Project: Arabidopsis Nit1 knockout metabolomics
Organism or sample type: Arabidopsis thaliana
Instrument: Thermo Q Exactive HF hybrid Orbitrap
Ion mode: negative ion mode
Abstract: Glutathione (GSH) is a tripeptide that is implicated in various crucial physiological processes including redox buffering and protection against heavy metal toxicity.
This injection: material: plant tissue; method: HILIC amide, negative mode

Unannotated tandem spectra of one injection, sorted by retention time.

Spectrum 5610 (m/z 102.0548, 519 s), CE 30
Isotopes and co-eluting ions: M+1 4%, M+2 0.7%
102.055,100

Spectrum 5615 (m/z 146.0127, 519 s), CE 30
102.055,100
128.034,48

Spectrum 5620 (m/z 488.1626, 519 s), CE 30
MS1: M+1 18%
102.055,17
128.034,20
146.045,100

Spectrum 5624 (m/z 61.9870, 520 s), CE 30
61.987,100

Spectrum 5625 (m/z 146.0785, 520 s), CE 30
102.055,100
128.034,45

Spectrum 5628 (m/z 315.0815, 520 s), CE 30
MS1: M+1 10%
102.055,11
128.034,16
146.045,100
168.027,31
315.081,7

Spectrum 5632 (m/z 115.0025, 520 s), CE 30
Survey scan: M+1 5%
71.013,100
115.002,11

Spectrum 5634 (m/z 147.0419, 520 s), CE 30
59.013,4
102.055,26
103.058,100
129.038,58

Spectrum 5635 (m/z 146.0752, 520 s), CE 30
102.055,100
128.034,53

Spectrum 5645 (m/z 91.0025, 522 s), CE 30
52.744,83
53.579,100
59.999,83

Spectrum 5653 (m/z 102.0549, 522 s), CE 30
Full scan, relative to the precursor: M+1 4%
63.481,1
102.055,100

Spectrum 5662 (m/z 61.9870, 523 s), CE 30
61.987,100

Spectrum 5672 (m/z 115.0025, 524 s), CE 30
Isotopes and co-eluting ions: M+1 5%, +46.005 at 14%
71.013,100
115.003,9

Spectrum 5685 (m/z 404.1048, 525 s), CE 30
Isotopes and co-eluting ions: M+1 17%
61.987,100

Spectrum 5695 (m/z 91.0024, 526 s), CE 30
51.349,100
52.208,90
52.891,84
61.579,84
63.778,99
65.333,92
75.707,89

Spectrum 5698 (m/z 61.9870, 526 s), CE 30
61.987,100

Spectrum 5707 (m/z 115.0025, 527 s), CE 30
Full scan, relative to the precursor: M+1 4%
71.013,100
115.002,9

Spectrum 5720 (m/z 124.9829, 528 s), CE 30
61.987,100

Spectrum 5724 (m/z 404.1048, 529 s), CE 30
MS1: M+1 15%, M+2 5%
61.987,100

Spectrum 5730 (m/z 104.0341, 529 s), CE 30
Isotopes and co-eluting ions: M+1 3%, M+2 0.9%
72.008,47
74.023,100
104.034,40

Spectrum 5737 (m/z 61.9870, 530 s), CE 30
61.987,100

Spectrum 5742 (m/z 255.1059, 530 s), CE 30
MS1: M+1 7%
58.995,3
61.987,100

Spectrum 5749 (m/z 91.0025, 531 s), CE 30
55.088,82
59.379,100
67.517,80

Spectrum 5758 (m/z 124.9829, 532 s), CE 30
61.987,100

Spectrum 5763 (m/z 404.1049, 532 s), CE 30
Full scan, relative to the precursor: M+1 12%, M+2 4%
61.987,100

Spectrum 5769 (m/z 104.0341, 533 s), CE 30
57.072,3
72.008,58
74.023,100
104.034,44

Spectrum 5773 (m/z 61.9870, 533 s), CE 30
61.987,100

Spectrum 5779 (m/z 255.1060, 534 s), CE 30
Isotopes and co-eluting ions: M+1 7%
61.987,100

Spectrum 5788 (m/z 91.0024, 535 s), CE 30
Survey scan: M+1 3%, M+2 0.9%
63.748,89
67.125,100
78.852,71

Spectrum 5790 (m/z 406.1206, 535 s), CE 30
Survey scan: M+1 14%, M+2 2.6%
61.987,100

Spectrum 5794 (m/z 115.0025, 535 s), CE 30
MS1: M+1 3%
71.013,100
115.003,12

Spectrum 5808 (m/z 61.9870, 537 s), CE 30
61.987,100

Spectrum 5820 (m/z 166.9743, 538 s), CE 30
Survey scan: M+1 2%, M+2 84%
78.958,100

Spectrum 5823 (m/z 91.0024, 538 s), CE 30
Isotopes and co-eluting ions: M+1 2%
50.761,87
54.765,89
60.405,89
65.538,100
65.759,83
77.924,93

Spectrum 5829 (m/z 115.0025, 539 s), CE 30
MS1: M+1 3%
71.013,100
97.771,3
115.003,13

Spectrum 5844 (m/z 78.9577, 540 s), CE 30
78.958,100

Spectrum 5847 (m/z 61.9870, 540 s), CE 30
61.987,100

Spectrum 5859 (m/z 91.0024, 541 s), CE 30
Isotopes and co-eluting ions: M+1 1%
52.465,75
52.543,100
58.069,81
64.822,78
72.112,93

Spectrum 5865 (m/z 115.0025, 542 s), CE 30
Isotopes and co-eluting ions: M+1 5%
51.439,3
53.777,3
57.643,3
71.013,100
80.958,4
91.267,4
96.496,4
115.003,15

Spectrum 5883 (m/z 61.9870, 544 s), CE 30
61.987,100

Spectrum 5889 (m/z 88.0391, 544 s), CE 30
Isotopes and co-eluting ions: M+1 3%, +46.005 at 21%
71.012,1
88.039,100

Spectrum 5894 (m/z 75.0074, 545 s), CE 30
72.992,7
75.007,100

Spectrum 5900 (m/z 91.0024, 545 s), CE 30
91.029,3
91.058,100

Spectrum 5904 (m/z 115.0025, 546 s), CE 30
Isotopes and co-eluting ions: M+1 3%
71.013,100
115.003,13

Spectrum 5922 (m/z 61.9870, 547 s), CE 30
61.987,100

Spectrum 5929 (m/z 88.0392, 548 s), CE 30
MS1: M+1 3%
51.620,1
62.668,1
69.523,1
69.991,1
75.585,1
88.039,100

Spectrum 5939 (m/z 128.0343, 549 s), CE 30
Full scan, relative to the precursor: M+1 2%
108.291,2
128.034,100

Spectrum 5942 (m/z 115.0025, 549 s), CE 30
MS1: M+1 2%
71.013,100
115.002,12

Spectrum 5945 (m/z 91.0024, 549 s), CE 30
56.322,100
69.621,83
85.423,90

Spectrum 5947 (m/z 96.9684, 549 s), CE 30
78.958,100
96.968,15

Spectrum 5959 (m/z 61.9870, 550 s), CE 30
61.987,100

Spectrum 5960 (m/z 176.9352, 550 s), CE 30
78.958,100
158.925,33
176.935,34

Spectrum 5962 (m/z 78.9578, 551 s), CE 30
62.963,1
78.958,100

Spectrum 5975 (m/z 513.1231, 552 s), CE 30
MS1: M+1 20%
78.958,26
96.968,100

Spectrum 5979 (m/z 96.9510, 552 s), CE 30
78.958,100

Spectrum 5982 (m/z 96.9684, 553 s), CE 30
78.958,100
96.968,15

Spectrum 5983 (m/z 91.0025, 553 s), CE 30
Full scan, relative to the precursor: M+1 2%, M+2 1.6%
50.667,100
58.597,93
59.158,87
81.615,94

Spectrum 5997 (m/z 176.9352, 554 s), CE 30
78.958,100
158.925,32
176.935,38

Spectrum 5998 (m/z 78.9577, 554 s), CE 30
78.958,100

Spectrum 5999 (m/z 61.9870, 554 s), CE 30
61.987,100

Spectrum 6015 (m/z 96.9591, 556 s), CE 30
78.958,100

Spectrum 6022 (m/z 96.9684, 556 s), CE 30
78.958,100
96.968,16

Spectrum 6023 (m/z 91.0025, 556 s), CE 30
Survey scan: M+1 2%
50.201,100
